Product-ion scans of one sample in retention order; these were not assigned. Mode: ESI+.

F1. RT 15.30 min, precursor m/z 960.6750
647.515 82
706.478 194
757.443 64
794.781 145
819.583 61
820.828 55
851.547 64
893.005 70
953.215 58
960.662 999

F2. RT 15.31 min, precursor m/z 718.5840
190.058 624
284.264 936
311.290 562
311.944 999
511.919 593
530.539 624
548.923 749
566.275 843
707.712 562

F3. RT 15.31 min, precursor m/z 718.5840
140.070 580
272.883 612
281.261 999
297.274 580
301.086 805
305.020 934
632.950 676
650.929 644
691.468 837
694.120 644
697.110 676

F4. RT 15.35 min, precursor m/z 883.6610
179.145 71
416.945 41
509.323 75
543.428 41
835.058 64
863.251 58
883.658 999

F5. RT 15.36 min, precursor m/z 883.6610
381.102 75
419.953 85
495.106 61
552.512 68
557.013 61
580.162 92
762.570 102
825.671 75
883.658 999

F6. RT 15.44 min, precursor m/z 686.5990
261.106 54
287.039 57
307.137 68
461.772 71
481.939 60
489.197 60
545.458 51
576.709 68
620.434 51
673.771 63
686.606 999

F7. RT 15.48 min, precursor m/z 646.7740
125.096 486
129.115 621
161.018 540
173.116 675
210.915 486
263.093 486
277.176 567
281.246 648
323.192 513
359.326 702
379.239 810
391.224 810
399.077 486
436.927 513
446.052 486
468.315 513
495.278 486
495.820 972
496.337 783
526.335 567
554.874 567
602.345 513
612.429 999

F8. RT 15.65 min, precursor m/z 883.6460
211.250 114
364.301 198
637.912 84
719.096 105
793.474 76
815.693 190
818.354 89
883.654 999

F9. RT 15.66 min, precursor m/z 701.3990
193.097 41
396.213 37
447.886 37
455.126 43
503.307 45
549.476 37
565.148 37
572.467 37
588.822 41
603.540 67
701.403 999

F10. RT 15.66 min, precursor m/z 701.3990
107.965 45
153.057 80
177.123 92
337.652 47
344.980 42
362.079 45
478.319 50
549.500 139
603.250 42
660.960 45
701.408 999

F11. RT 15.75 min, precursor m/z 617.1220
223.086 179
243.948 33
278.147 40
359.079 43
397.027 33
447.082 33
459.393 31
533.207 36
617.131 999

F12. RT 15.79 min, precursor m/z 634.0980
317.158 299
395.104 318
453.141 168
606.347 168
606.368 178
634.090 999

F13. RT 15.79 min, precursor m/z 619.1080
239.157 264
259.130 367
299.810 441
307.149 338
319.130 999
363.073 323
561.272 323
579.251 881
580.415 294

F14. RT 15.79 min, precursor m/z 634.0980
309.249 114
386.435 102
503.159 114
599.334 119
608.427 999
616.563 114

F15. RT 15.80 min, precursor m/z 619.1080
239.158 999
241.004 368
272.996 386
283.268 333
340.966 315
341.192 456
451.238 578
535.133 368

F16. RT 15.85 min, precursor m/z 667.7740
215.183 446
287.162 467
305.138 425
383.135 446
391.100 637
429.082 383
507.747 489
520.509 446
542.901 425
586.958 467
586.988 999
623.367 659

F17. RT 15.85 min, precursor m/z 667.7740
226.956 642
270.967 642
289.234 999
600.239 642
608.133 891
640.066 785
651.370 713

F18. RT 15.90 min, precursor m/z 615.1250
193.127 296
242.921 328
243.942 328
269.000 374
281.042 281
283.054 374
284.055 281
286.040 703
302.146 999
308.149 406
357.071 328
357.098 655
358.057 608
359.076 515
360.058 312
361.059 296
371.234 312
417.052 328
447.283 281
533.907 296

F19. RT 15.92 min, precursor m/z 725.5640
254.205 40
340.055 44
368.952 56
406.748 120
641.390 58
644.703 44
683.463 40
685.435 999
685.459 356
686.419 40
686.458 53
686.798 51

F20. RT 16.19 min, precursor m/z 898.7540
252.191 62
365.805 46
406.345 55
434.177 99
538.286 40
586.097 44
743.452 62
822.034 46
853.602 53
897.100 44
898.743 999

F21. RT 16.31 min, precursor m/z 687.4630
127.062 54
146.995 81
188.069 105
221.138 57
267.999 54
414.120 87
425.338 60
687.471 999

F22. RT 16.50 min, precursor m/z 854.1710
243.939 95
362.934 105
362.947 150
418.969 116
430.918 688
447.901 210
447.932 95
459.094 100
563.170 126
582.882 100
583.859 100
634.880 100
651.860 110
666.956 116
719.840 142
812.977 95
828.731 110
845.249 299
854.158 999

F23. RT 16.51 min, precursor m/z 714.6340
172.976 55
265.964 67
269.009 73
273.062 61
299.304 70
404.787 55
417.990 58
442.879 58
442.923 61
674.828 64
680.502 82
714.638 999

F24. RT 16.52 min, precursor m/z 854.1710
90.981 133
268.939 83
294.931 87
362.936 79
430.909 83
432.096 100
446.884 87
447.895 75
498.899 104
515.896 91
525.327 75
536.095 75
583.858 75
605.103 120
642.583 179
651.886 79
707.857 79
766.205 83
792.664 112
812.969 83
820.030 83
854.165 999

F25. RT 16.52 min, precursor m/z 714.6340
137.137 49
247.085 55
247.162 39
313.009 53
327.035 39
336.051 47
345.417 37
400.831 66
512.310 55
548.294 39
550.916 49
602.092 43
641.381 39
714.638 999

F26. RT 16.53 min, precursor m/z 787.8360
158.957 90
200.951 72
226.950 146
226.959 190
228.956 64
311.945 171
362.923 223
379.918 174
380.935 55
394.999 64
430.901 64
430.918 176
431.921 69
434.014 95
447.906 999
448.871 55
490.383 58
515.902 258
516.909 64
521.912 176
524.848 69
559.921 69
583.872 58
584.893 93
728.914 72
754.463 58
766.497 58
771.540 390

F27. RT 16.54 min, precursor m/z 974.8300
90.984 177
226.952 150
362.932 162
374.431 94
430.906 184
430.920 480
446.892 100
448.909 106
498.901 118
540.827 88
566.890 944
567.897 191
582.867 115
634.803 82
634.880 975
635.878 130
635.905 153
702.848 280
702.877 999
703.810 165
703.875 168
725.759 130
770.841 363
770.863 118
771.838 106
836.346 118
839.776 135
840.801 85

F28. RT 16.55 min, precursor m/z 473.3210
90.982 802
96.937 395
100.114 417
121.067 505
134.022 999
158.963 828
216.925 417
220.938 681
230.194 241
250.867 692
263.056 428
264.055 220
268.059 221
268.160 220
271.044 220
280.885 263
285.843 209
288.929 220
294.949 220
299.246 220
345.093 231
345.103 616
346.984 263
359.966 231
360.904 384
390.799 318
406.082 263
433.115 231

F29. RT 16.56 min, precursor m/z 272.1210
82.073 85
103.964 65
123.093 130
124.087 91
128.932 88
141.061 114
144.996 82
149.073 157
150.069 82
167.038 88
172.029 69
172.087 75
172.138 101
172.932 194
172.964 72
185.911 75
190.925 101
214.109 160
215.156 137
226.862 85
230.136 690
230.145 999
230.817 85
231.132 355
231.143 255
231.155 127
234.896 98
272.122 98

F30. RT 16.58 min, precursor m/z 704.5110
121.109 51
348.064 48
504.336 67
512.717 64
563.491 671
563.515 999
564.507 481
565.275 54
581.721 64
604.661 106
605.228 70
612.452 70
617.784 59
622.655 45
636.810 69
645.675 59
660.261 58
675.724 58

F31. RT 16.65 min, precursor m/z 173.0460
62.980 45
62.986 188
72.939 46
88.015 288
89.940 48
89.998 53
90.905 120
90.941 139
90.979 999
104.057 146
131.935 74

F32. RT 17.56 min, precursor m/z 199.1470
55.932 106
71.929 163
72.939 999
72.945 137
72.985 60
88.979 90
89.935 52
89.940 85
89.946 165
96.962 884
113.966 70
116.928 259
116.973 70
116.980 218
117.936 346
122.944 66
124.955 60
128.048 60
136.941 76
170.061 163

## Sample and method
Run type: blank
Dataset: CoverCrop RootExudates LCMS/MS DDA
Repository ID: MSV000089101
